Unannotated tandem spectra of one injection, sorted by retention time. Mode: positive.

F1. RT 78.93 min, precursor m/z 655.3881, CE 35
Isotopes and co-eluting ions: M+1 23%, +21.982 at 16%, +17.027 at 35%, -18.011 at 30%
646.4628 | 25
637.6687 | 100
636.5958 | 88
630.9284 | 14
623.4231 | 25
573.6303 | 11
560.7305 | 14
542.7347 | 18
411.3419 | 17
324.3783 | 12

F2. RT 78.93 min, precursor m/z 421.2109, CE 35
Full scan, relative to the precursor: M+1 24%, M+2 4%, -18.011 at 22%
403.3546 | 100
402.4033 | 15
385.3260 | 28
375.4153 | 19
357.3575 | 8
291.2076 | 21
273.2817 | 36
269.2378 | 8
227.0866 | 10
223.2054 | 9

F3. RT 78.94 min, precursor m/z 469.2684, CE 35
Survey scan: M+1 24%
451.3731 | 6
437.2704 | 100
419.4804 | 6
405.3344 | 91
387.4632 | 10
339.3533 | 4

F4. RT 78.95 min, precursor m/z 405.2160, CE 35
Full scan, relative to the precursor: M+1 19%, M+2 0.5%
387.2900 | 100
377.2965 | 34
369.2031 | 10
359.2388 | 12
349.3848 | 8
341.3807 | 5
293.2361 | 5
275.2226 | 8
263.1550 | 4
253.1572 | 21

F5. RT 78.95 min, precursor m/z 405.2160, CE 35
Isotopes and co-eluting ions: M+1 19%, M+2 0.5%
388.3743 | 30
387.2791 | 100
378.3933 | 11
377.3408 | 34
369.2849 | 8
359.2888 | 9
349.3455 | 5
293.1889 | 4
275.2347 | 7
253.1470 | 19

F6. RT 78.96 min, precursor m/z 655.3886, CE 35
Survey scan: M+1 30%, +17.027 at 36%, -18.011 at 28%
637.7132 | 40
636.7334 | 100
633.0665 | 8
623.5704 | 29
622.4997 | 23
619.4429 | 9
611.4642 | 29
455.8735 | 8
383.2747 | 11
337.3415 | 7

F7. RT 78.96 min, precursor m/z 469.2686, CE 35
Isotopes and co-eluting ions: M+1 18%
451.3801 | 7
437.2503 | 92
419.2917 | 7
405.2719 | 100
387.2460 | 12
339.3060 | 4

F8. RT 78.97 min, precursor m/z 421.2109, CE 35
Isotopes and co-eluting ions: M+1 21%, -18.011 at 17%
403.2974 | 100
402.4827 | 19
393.4013 | 8
385.2231 | 24
375.2063 | 22
357.2209 | 8
291.2660 | 18
273.1568 | 42
227.1303 | 14
223.2093 | 7

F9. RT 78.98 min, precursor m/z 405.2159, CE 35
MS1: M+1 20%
387.2682 | 100
377.4196 | 35
376.8147 | 5
369.2668 | 10
359.2872 | 11
349.2744 | 8
341.3104 | 7
275.3036 | 10
263.0978 | 5
253.1733 | 23

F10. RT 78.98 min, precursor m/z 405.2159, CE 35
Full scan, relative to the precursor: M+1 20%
388.2986 | 19
387.2860 | 100
378.3700 | 6
377.3394 | 34
369.2824 | 8
359.3023 | 9
349.3868 | 5
293.1784 | 4
275.2523 | 7
253.1588 | 19

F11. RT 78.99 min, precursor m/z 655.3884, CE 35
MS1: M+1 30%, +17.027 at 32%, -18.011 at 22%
646.6161 | 25
637.6500 | 100
636.7394 | 89
625.2200 | 18
623.5944 | 52
622.4453 | 24
513.7714 | 17
450.5397 | 17
411.4121 | 19
409.0259 | 14

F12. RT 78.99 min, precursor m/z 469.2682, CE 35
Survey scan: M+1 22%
451.3416 | 7
437.3277 | 93
436.4112 | 8
419.2783 | 7
405.3189 | 100
387.3668 | 10
339.2991 | 4

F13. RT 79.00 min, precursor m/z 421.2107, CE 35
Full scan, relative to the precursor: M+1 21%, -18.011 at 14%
403.3023 | 100
402.4863 | 17
393.3739 | 8
385.4205 | 22
375.3134 | 24
291.2147 | 18
273.1751 | 41
269.1869 | 7
227.1314 | 12
223.1953 | 9

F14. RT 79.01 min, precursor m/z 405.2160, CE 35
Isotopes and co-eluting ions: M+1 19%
387.2587 | 100
377.2874 | 35
369.3393 | 9
359.2994 | 11
349.3645 | 6
341.3250 | 5
293.1677 | 5
275.2031 | 7
263.1202 | 4
253.1104 | 21

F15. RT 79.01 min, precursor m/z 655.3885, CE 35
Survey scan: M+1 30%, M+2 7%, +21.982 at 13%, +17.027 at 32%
637.5665 | 93
636.6663 | 100
623.5109 | 12
622.6882 | 19
611.6805 | 16
595.6553 | 21
569.4079 | 12
567.5323 | 21
551.2266 | 11
412.3367 | 16

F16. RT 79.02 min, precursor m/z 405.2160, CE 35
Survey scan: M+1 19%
388.2862 | 16
387.2979 | 100
378.3558 | 5
377.3221 | 32
369.2713 | 7
359.2922 | 9
349.3524 | 5
275.2456 | 8
263.1204 | 4
253.1602 | 17

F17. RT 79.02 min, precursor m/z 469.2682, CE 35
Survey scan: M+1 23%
451.3437 | 5
437.3416 | 85
436.5219 | 9
419.2969 | 7
405.2788 | 100
387.3000 | 10
339.3828 | 3

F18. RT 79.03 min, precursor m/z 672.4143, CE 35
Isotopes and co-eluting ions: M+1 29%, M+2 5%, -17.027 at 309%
655.4984 | 55
654.8098 | 100
653.6786 | 69
649.7681 | 29
514.3380 | 26
497.8259 | 35
430.2338 | 39
411.6835 | 27
410.8840 | 41
294.3091 | 24

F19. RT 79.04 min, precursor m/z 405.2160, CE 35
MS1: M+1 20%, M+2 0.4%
387.2553 | 100
377.3429 | 36
369.3142 | 9
359.3022 | 10
349.2786 | 7
341.3048 | 5
293.2505 | 5
275.2080 | 9
263.1708 | 4
253.1415 | 22

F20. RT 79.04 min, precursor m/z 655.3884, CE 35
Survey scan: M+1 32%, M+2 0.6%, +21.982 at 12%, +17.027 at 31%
637.5892 | 100
636.5911 | 93
623.6274 | 37
620.0124 | 29
595.5631 | 24
584.8852 | 25
551.3201 | 42
473.3317 | 23
427.2734 | 21
412.4821 | 25

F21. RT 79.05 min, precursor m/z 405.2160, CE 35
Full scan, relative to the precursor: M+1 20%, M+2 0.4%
388.2846 | 29
387.2925 | 100
378.2904 | 9
377.3008 | 32
369.2870 | 7
359.3443 | 10
349.3517 | 5
341.2829 | 5
275.1155 | 8
253.1331 | 19

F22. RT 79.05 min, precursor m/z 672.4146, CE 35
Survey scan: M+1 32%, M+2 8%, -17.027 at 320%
655.4080 | 28
654.5189 | 100
653.3624 | 40
630.5405 | 34
619.5795 | 19
614.4148 | 19
605.6326 | 18
576.2352 | 23
574.6296 | 22
551.1963 | 17

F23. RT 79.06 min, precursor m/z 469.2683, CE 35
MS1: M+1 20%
451.2187 | 5
437.3426 | 88
436.5060 | 9
419.2448 | 6
405.2760 | 100
387.3810 | 11
339.3282 | 4

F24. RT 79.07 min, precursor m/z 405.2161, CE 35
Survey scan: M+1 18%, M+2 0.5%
387.2365 | 100
377.2963 | 36
369.3823 | 10
359.3509 | 11
349.2833 | 7
341.2688 | 6
293.1344 | 5
263.1301 | 5
253.1095 | 22
235.1303 | 3

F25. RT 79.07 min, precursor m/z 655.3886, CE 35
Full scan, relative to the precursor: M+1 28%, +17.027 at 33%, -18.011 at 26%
637.4910 | 54
636.6558 | 100
632.8821 | 17
623.1571 | 10
619.7473 | 12
593.7900 | 10
413.3527 | 15
412.3721 | 14
411.3652 | 16
335.2929 | 12

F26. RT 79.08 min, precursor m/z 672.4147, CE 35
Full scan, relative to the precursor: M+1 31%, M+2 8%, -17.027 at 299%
654.4782 | 46
653.4399 | 100
640.3907 | 32
635.6230 | 29
626.5707 | 29
612.2543 | 30
568.4341 | 29
501.3572 | 38
236.2243 | 30
223.0443 | 23

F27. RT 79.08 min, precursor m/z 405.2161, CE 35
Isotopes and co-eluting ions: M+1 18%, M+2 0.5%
388.2649 | 24
387.3366 | 100
378.4488 | 8
377.3474 | 33
369.3011 | 8
359.3264 | 9
349.3722 | 5
293.1893 | 4
275.2579 | 7
253.1360 | 19

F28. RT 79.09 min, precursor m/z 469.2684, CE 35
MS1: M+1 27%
451.4129 | 5
437.2591 | 100
419.3535 | 7
405.3052 | 96
387.2541 | 10
339.2897 | 5

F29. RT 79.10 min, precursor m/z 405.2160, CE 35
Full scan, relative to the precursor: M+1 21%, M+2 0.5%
387.2680 | 100
377.3203 | 40
369.2430 | 11
359.3272 | 12
349.3539 | 7
341.3297 | 5
293.1638 | 6
275.3019 | 9
253.1662 | 21
235.2127 | 4

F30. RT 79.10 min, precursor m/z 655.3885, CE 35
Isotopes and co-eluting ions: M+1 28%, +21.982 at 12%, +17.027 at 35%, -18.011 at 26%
637.5143 | 100
636.4874 | 89
626.4047 | 14
623.3620 | 18
618.9410 | 23
593.2741 | 13
551.3249 | 13
465.2282 | 12
412.3547 | 16
411.4215 | 23

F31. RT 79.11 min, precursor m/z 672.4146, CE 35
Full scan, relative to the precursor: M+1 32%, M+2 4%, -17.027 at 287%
654.4498 | 62
653.5653 | 100
489.7241 | 35
481.3140 | 35
450.5051 | 30
412.4499 | 33
411.2220 | 39
395.0073 | 44
393.0552 | 31
351.3860 | 32

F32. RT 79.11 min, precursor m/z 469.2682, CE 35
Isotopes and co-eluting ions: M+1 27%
451.3222 | 6
437.2924 | 87
436.6624 | 11
419.2902 | 6
405.2881 | 100
387.3251 | 10
339.4114 | 3

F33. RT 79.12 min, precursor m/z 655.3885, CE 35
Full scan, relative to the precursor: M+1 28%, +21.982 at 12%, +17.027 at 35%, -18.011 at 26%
639.3531 | 27
638.6451 | 25
637.6241 | 100
623.5244 | 18
611.5949 | 11
596.9103 | 13
589.1483 | 9
575.4768 | 13
552.3821 | 8
547.3536 | 10

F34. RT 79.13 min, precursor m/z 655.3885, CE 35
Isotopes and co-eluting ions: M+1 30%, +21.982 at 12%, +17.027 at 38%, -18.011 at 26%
637.4963 | 68
636.5942 | 100
632.8810 | 12
622.3231 | 11
619.1599 | 12
617.5285 | 10
610.0049 | 13
595.9487 | 14
411.4484 | 30
390.2891 | 10

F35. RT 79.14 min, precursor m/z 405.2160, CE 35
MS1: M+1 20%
387.2281 | 100
377.3452 | 32
376.7292 | 4
369.2749 | 11
359.2912 | 10
349.2743 | 8
341.2567 | 5
293.1873 | 5
275.2219 | 8
253.1307 | 20

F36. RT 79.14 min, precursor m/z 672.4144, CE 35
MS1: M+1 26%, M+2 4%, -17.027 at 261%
655.6309 | 52
654.7449 | 100
653.7909 | 78
642.2062 | 16
626.6531 | 40
625.6229 | 18
616.9906 | 21
576.8943 | 20
527.7787 | 16
510.3325 | 20

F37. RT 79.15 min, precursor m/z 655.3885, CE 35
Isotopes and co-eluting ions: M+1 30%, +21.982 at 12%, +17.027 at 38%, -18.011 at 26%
639.4886 | 34
638.4501 | 57
637.4612 | 100
624.3334 | 24
596.4761 | 26
595.2717 | 14
571.4039 | 22
534.3166 | 13
512.7349 | 16
413.3014 | 23

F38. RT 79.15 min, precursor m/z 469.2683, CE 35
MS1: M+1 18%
451.3617 | 5
437.2583 | 99
419.3699 | 6
405.2813 | 100
387.3127 | 12
339.3521 | 4

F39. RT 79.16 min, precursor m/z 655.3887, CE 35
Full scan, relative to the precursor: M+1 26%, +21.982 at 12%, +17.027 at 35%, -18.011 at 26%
637.7487 | 24
636.7773 | 100
623.7665 | 7
619.5869 | 9
618.5577 | 7
609.3712 | 16
551.5898 | 9
535.0803 | 7
523.2269 | 12
456.4132 | 9

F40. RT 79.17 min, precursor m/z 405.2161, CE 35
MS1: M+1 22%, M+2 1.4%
387.2497 | 100
377.3136 | 38
369.2236 | 11
359.2186 | 12
349.3617 | 8
341.3599 | 6
293.2672 | 5
275.2291 | 9
263.1886 | 4
253.2314 | 19

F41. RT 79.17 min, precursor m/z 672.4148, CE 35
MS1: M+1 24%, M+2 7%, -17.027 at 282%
663.2603 | 11
655.5132 | 43
654.6834 | 100
653.6502 | 69
636.3625 | 10
632.1588 | 15
590.4691 | 10
568.4394 | 22
411.2916 | 17
217.1910 | 13

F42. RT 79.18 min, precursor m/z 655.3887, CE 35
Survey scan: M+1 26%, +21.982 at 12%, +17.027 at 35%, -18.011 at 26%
646.5814 | 15
639.6676 | 15
638.4693 | 34
637.5298 | 100
611.4199 | 12
610.3663 | 11
567.0790 | 8
551.1673 | 11
519.8595 | 11
406.9950 | 11

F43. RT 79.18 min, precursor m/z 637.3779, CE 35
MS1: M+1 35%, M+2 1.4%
619.5361 | 8
618.5693 | 7
475.3470 | 13
457.3281 | 60
439.3651 | 12
409.3120 | 3
385.2692 | 4
355.4339 | 3
313.2781 | 100

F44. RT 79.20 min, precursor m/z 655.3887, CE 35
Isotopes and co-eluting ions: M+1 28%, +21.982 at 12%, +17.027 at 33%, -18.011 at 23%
637.7205 | 77
636.7494 | 100
611.5760 | 17
597.6089 | 10
583.4123 | 10
575.1187 | 27
503.5651 | 11
445.3047 | 11
401.2135 | 16
255.2054 | 11

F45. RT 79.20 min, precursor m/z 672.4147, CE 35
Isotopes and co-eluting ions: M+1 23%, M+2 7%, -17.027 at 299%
656.5432 | 28
655.4507 | 76
654.5536 | 100
653.6084 | 78
641.0276 | 61
639.5275 | 33
603.6064 | 70
567.1565 | 35
389.3462 | 28
316.9645 | 26

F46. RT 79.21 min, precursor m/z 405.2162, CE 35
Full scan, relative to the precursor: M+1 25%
387.2357 | 100
377.2581 | 37
369.2830 | 9
359.2592 | 12
341.3649 | 4
293.2094 | 4
275.2938 | 10
263.2010 | 5
253.1428 | 20
235.1115 | 4

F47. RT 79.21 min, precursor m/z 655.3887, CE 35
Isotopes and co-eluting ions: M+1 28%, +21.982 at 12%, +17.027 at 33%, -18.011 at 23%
639.2346 | 41
638.4431 | 44
637.5726 | 100
625.3154 | 16
623.5333 | 31
611.4556 | 22
525.5146 | 17
510.3530 | 23
409.1860 | 16
406.8934 | 19

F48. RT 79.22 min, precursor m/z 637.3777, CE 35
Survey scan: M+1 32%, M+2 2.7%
619.5558 | 17
618.5259 | 8
475.3008 | 15
457.4600 | 66
439.3170 | 16
429.3367 | 4
409.3176 | 4
385.3071 | 5
313.2961 | 100

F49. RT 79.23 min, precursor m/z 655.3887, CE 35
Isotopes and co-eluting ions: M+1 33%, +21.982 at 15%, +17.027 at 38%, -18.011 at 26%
638.4852 | 14
637.6313 | 45
636.6047 | 100
622.3900 | 26
581.7029 | 9
579.5168 | 10
428.3774 | 11
411.3000 | 13
343.1417 | 10
293.1071 | 12

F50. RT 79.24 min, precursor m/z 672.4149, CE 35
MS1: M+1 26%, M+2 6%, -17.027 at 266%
655.4725 | 38
654.4971 | 73
653.6284 | 100
626.8637 | 32
584.2006 | 27
524.4600 | 38
459.2233 | 34
446.7316 | 32
371.4181 | 30
302.8118 | 26

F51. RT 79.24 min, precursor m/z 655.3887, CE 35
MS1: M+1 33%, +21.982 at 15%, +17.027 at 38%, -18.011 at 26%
639.2816 | 25
638.5794 | 24
637.5914 | 100
633.3194 | 13
623.3716 | 10
621.3709 | 9
551.3849 | 12
483.0997 | 12
460.3245 | 10
442.2014 | 10

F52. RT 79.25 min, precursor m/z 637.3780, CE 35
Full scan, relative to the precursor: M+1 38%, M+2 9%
619.5097 | 14
618.6392 | 15
553.7718 | 5
475.2512 | 13
457.3621 | 100
439.4420 | 15
438.8069 | 5
429.2372 | 7
385.3698 | 4
355.3777 | 6

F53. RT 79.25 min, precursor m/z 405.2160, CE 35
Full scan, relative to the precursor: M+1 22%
387.2579 | 100
377.2941 | 34
369.2951 | 10
359.3579 | 9
349.3533 | 6
341.2896 | 5
293.2095 | 5
275.3092 | 9
263.1685 | 5
253.2307 | 19

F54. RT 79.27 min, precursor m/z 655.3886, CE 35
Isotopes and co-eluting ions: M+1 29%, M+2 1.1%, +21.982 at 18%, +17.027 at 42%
637.8965 | 38
637.2895 | 76
636.6714 | 100
623.9643 | 25
619.2462 | 32
593.5495 | 28
551.2505 | 21
501.0458 | 19
427.5031 | 19
351.3041 | 19

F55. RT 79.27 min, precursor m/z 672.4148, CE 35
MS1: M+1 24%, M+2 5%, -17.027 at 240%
655.7972 | 24
654.9493 | 100
653.5187 | 52
640.4670 | 57
626.8671 | 27
626.1985 | 60
556.8369 | 24
553.3898 | 29
538.9905 | 24
449.4978 | 28

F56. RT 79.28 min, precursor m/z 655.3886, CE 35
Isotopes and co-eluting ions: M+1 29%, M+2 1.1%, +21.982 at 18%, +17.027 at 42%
639.5365 | 25
638.6850 | 60
637.6637 | 100
623.4271 | 14
619.7302 | 21
582.1177 | 13
572.3227 | 16
551.2505 | 13
465.3701 | 11
438.4821 | 11

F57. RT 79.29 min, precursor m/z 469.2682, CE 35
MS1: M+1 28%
451.3344 | 9
437.2692 | 99
419.3562 | 7
405.3480 | 100
387.2532 | 11
339.3096 | 3

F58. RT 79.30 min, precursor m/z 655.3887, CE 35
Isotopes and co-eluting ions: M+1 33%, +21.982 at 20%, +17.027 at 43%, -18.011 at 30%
638.4800 | 14
637.5300 | 100
636.7202 | 85
624.2637 | 17
623.3551 | 17
609.3654 | 17
593.9391 | 16
558.1965 | 19
551.4043 | 20
484.3179 | 19

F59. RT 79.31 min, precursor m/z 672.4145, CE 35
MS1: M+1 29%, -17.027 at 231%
655.4329 | 100
654.6025 | 88
653.5948 | 83
650.1364 | 44
627.6288 | 34
626.4785 | 40
500.4446 | 46
496.0151 | 31
419.4915 | 39
288.1645 | 55

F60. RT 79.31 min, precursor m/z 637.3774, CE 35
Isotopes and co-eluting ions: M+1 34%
619.5395 | 29
618.5261 | 20
605.5075 | 8
592.7532 | 6
591.3835 | 8
507.3517 | 6
475.3712 | 21
457.3520 | 100
439.2978 | 28
429.4586 | 9

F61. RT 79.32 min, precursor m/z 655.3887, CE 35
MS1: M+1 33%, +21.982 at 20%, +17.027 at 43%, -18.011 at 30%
639.5136 | 36
638.7054 | 26
638.0450 | 23
637.4429 | 100
623.4915 | 29
619.5827 | 20
609.5976 | 14
591.1545 | 19
485.3111 | 17
423.3115 | 17

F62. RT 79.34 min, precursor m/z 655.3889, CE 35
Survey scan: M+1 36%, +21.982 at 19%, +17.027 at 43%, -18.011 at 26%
637.7433 | 87
636.6469 | 100
622.7764 | 13
619.5387 | 15
610.8954 | 18
595.5474 | 13
463.5031 | 14
412.3754 | 12
411.3826 | 12
367.1815 | 11

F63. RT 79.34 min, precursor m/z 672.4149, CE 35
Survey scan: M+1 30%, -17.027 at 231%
655.2990 | 50
654.3762 | 100
653.6245 | 44
649.2990 | 21
636.2044 | 19
589.6575 | 24
560.5949 | 33
559.5349 | 31
541.7946 | 19
463.2141 | 16

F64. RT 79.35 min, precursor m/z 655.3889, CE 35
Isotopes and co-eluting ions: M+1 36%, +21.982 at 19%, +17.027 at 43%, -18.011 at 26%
647.2507 | 19
639.5835 | 30
638.5225 | 58
637.5406 | 100
636.8602 | 12
633.2599 | 17
598.3586 | 20
559.2866 | 13
551.2733 | 31
535.3743 | 13

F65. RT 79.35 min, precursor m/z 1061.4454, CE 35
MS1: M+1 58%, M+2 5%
1043.6060 | 100
1042.7025 | 89
1025.6008 | 29
931.4022 | 16
913.5442 | 38
895.6520 | 18
769.3953 | 35
768.4785 | 16
751.5658 | 20
603.4376 | 17

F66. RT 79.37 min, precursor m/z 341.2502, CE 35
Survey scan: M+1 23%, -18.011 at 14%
323.2985 | 100
247.3000 | 5
135.1337 | 4
121.0601 | 4

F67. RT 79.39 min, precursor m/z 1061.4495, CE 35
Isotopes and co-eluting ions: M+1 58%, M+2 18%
1043.5253 | 100
1042.5748 | 51
1024.7764 | 14
913.6412 | 20
769.4962 | 17
768.3325 | 20
751.5248 | 16
621.4055 | 13
603.4606 | 16
405.1844 | 14

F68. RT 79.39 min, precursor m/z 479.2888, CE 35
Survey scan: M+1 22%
461.2800 | 100
417.2763 | 7
263.3095 | 5

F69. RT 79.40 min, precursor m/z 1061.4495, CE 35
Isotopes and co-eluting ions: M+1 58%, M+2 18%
1043.5386 | 100
1025.5359 | 18
931.3748 | 10
913.4711 | 24
895.5588 | 12
769.3277 | 36
751.5608 | 18
621.3298 | 20
603.3618 | 12
405.3124 | 11

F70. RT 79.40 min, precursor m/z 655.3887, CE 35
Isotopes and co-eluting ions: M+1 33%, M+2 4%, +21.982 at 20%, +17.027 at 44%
637.7202 | 69
636.6818 | 100
623.7139 | 12
619.4606 | 9
618.4500 | 9
610.4617 | 10
609.5864 | 13
427.7657 | 11
413.2345 | 11
411.4571 | 11

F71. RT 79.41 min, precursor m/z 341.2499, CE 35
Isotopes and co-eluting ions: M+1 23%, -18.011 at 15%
323.2886 | 100
135.1084 | 4
121.1610 | 3

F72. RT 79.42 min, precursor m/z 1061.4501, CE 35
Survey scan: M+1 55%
1043.6233 | 100
1042.5332 | 64
1025.6213 | 23
913.5768 | 16
895.5721 | 15
769.4813 | 26
751.4088 | 17
621.5043 | 20
603.4645 | 16
405.3104 | 15

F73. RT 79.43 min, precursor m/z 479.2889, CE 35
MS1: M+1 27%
461.2444 | 100
417.1934 | 4
263.2850 | 4

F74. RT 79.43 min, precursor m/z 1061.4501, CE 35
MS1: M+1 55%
1044.6716 | 8
1043.5350 | 100
1025.5664 | 18
931.3988 | 9
913.4697 | 21
895.4302 | 11
769.3210 | 31
751.4409 | 21
621.5013 | 12
603.3616 | 16

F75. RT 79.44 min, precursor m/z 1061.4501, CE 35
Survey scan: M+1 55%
1045.8033 | 9
1044.5557 | 100
1026.4221 | 15
932.4174 | 10
914.4404 | 21
896.6824 | 11
770.3926 | 20
769.3646 | 12
752.5004 | 14
622.4390 | 8

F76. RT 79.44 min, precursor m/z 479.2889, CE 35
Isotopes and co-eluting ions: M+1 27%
462.2949 | 25
461.2979 | 100
417.1644 | 6
338.3572 | 22
337.3805 | 82

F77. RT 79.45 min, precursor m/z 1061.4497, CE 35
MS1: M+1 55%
1043.6296 | 100
1042.5322 | 60
1025.6038 | 17
913.5455 | 20
912.5005 | 14
769.3863 | 25
768.3395 | 24
751.4060 | 24
750.4237 | 14
621.4824 | 18

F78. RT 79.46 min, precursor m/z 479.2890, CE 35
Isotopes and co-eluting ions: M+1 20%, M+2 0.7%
461.2399 | 100
417.4119 | 4
337.3647 | 84

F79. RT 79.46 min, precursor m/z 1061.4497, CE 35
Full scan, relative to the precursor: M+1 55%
1043.5067 | 100
1025.5621 | 22
931.4193 | 10
913.5670 | 21
895.4283 | 12
769.4277 | 28
751.5341 | 16
621.4233 | 16
603.3873 | 11
405.4115 | 9

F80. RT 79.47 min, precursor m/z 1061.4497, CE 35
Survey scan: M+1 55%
1044.5536 | 100
1043.9395 | 11
1026.5410 | 17
932.4508 | 10
914.4148 | 21
896.5972 | 12
770.5082 | 16
769.6023 | 14
752.4186 | 15
622.4355 | 11

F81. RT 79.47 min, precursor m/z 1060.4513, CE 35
1042.7156 | 100
1041.5253 | 35
1024.6205 | 11
912.5499 | 18
768.3150 | 27
767.3313 | 11
750.5543 | 22
749.5413 | 10
620.4882 | 18
602.4242 | 13

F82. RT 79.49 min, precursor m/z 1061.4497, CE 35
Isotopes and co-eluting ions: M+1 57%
1043.5121 | 100
1042.5619 | 58
1025.5635 | 16
913.4799 | 24
769.4731 | 24
768.3792 | 20
751.5458 | 19
621.4753 | 19
603.3504 | 17
405.2029 | 17

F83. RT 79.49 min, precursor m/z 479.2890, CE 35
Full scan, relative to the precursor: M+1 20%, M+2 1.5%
461.3241 | 100
460.6724 | 11
417.3093 | 4
337.3399 | 94

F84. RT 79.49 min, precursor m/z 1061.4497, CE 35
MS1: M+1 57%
1043.5498 | 100
1025.5527 | 14
931.4349 | 14
913.4783 | 23
895.6289 | 10
769.4330 | 27
751.4263 | 26
621.3480 | 19
603.3958 | 13
405.2316 | 11

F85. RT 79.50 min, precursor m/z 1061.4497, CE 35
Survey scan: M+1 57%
1045.5798 | 11
1044.4919 | 100
1026.5510 | 21
932.5767 | 13
914.4817 | 16
770.4055 | 17
769.5823 | 12
752.4384 | 16
622.3814 | 11
621.3353 | 10

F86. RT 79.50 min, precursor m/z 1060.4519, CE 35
1042.5658 | 100
1041.4351 | 28
1024.6564 | 20
912.5758 | 22
894.5137 | 13
768.4680 | 31
767.4914 | 14
750.4551 | 22
620.3875 | 17
602.3700 | 12

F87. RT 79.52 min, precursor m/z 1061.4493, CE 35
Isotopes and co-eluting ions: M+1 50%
1043.6447 | 98
1042.7128 | 100
1025.4523 | 22
913.5642 | 30
895.4313 | 18
769.5070 | 31
768.3998 | 19
751.4180 | 20
621.4796 | 24
603.4700 | 19

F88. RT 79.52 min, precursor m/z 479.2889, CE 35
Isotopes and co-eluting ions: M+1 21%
461.2487 | 100
417.2949 | 4
337.3227 | 77
263.2425 | 4

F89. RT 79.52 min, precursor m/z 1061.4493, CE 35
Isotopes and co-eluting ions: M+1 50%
1044.5913 | 13
1043.5520 | 100
1025.5581 | 18
931.3663 | 13
913.4935 | 23
895.4547 | 13
769.3635 | 32
751.4192 | 17
621.3496 | 15
603.3267 | 17

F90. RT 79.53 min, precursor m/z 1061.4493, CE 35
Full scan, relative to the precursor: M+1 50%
1045.6810 | 8
1044.5554 | 100
1026.5771 | 16
932.3685 | 9
914.6543 | 17
896.5524 | 8
770.4337 | 18
769.5421 | 10
752.4085 | 14
604.3732 | 9

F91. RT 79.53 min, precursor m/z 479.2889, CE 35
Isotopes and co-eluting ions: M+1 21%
462.3291 | 34
461.2856 | 100
417.2238 | 5
337.3402 | 80
263.2179 | 4

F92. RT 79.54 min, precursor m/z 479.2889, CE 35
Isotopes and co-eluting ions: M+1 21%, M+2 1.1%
461.2654 | 100
417.3665 | 5
337.3482 | 79
263.2388 | 4

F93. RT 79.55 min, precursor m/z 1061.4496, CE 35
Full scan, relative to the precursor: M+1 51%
1043.6053 | 100
1042.5137 | 55
1025.6255 | 20
913.5920 | 15
912.7296 | 16
769.3580 | 25
768.2332 | 17
751.4906 | 13
621.4761 | 17
603.4662 | 14

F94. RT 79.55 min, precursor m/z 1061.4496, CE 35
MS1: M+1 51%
1044.6775 | 15
1043.4935 | 100
1025.5084 | 18
931.4132 | 11
913.5469 | 23
895.4932 | 12
769.3500 | 32
751.4718 | 21
621.3759 | 22
603.4746 | 14

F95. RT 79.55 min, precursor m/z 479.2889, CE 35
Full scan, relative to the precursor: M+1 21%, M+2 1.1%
462.4069 | 31
461.2851 | 100
417.2080 | 5
337.3489 | 77
263.3041 | 4

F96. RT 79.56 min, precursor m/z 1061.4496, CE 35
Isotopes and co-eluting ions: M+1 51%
1045.6022 | 9
1044.5377 | 100
1026.5811 | 21
932.3790 | 10
914.6490 | 17
770.3953 | 20
769.3856 | 10
752.5074 | 14
621.4324 | 10
604.3568 | 9

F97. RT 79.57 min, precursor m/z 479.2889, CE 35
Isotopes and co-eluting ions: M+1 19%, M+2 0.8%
461.2619 | 100
417.1830 | 6
337.3440 | 77
263.2699 | 5

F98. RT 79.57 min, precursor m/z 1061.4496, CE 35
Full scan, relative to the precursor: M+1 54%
1043.5997 | 100
1042.7012 | 83
1025.5519 | 16
913.5117 | 30
769.4092 | 31
768.2637 | 24
751.4418 | 22
621.3640 | 21
475.2118 | 16
405.3326 | 16

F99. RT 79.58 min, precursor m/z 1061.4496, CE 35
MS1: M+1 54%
1044.6064 | 11
1043.5059 | 100
1025.4896 | 17
931.3865 | 12
913.4912 | 23
895.5134 | 12
769.3765 | 27
751.4483 | 19
621.3483 | 20
603.4532 | 12

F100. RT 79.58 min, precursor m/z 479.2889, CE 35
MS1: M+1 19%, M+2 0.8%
462.3586 | 16
461.3205 | 100
417.3059 | 5
338.3660 | 13
337.3578 | 70
263.2238 | 3

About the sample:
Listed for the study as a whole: Petroselinum crispum, blank sample
Instrument: LTQ-FT (Thermo Fisher Scientific)
This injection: tissue: root; organism: Petroselinum crispum; cultivar: Paramount; treatment: cultivation shelf grown, 15N labeled
Data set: LC-MS analysis of parsley
